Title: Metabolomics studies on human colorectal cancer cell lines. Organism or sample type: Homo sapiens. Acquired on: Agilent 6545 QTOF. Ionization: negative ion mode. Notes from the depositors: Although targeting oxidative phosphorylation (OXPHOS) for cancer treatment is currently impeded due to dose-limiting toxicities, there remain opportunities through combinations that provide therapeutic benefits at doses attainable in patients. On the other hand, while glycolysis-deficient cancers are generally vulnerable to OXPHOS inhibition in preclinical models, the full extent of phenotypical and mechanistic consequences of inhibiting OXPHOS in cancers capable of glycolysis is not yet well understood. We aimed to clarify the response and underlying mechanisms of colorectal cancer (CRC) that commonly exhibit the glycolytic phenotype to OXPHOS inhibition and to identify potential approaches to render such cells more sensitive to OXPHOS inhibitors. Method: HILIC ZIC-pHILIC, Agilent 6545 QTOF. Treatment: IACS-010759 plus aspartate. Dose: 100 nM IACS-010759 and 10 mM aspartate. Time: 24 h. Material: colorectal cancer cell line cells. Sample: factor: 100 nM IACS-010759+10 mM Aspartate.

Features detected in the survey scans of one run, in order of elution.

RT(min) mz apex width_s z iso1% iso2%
29.02 538.957 2.3e3 17 - - -
29.02 488.961 2.2e3 17 - - -
29.02 294.982 2.0e3 15 - - -
29.02 298.157 2.0e3 19 - - -
29.03 527.067 5.9e3 18 - - -
29.03 297.172 4.5e3 21 - - -
29.03 544.990 3.3e3 13 - - -
29.03 253.527 2.6e3 16 - - -
29.03 500.151 2.4e3 22 - - -
29.03 486.876 2.1e3 14 - - -
29.04 339.220 6.9e3 22 1 21 -
29.04 604.014 6.8e3 20 1 47 -
29.04 121.030 3.7e3 70 - - -
29.04 344.062 3.4e3 32 - - -
29.04 257.925 3.4e3 22 - - -
29.04 326.030 3.1e3 18 - - -
29.04 343.057 2.6e3 22 - - -
29.04 241.983 2.0e3 20 - - -
29.05 292.911 4.2e3 7 - - -
29.05 474.864 4.1e3 12 - - -
29.05 79.969 3.0e3 20 - - -
29.05 274.882 2.9e3 16 - - -
29.05 398.063 2.7e3 26 - - -
29.05 310.922 2.7e3 7 - - -
29.05 671.094 2.5e3 60 - - -
29.05 209.026 2.0e3 3 - - -
29.06 434.099 1.0e4 74 - - -
29.06 164.051 5.6e3 70 - - -
29.06 254.022 2.3e3 12 - - -
29.06 370.868 2.0e3 5 - - -
29.08 344.040 6.8e3 75 - - -
29.08 528.040 6.1e3 20 1 29 -
29.08 440.893 5.6e3 15 - - -
29.08 165.036 3.9e3 64 - - -
29.08 335.037 3.6e3 47 - - -
29.08 426.078 3.3e3 14 - - -
29.08 355.078 2.9e3 27 - - -
29.08 437.093 2.4e3 6 - - -
29.08 415.875 2.2e3 5 - - -
29.08 381.905 2.1e3 7 - - -
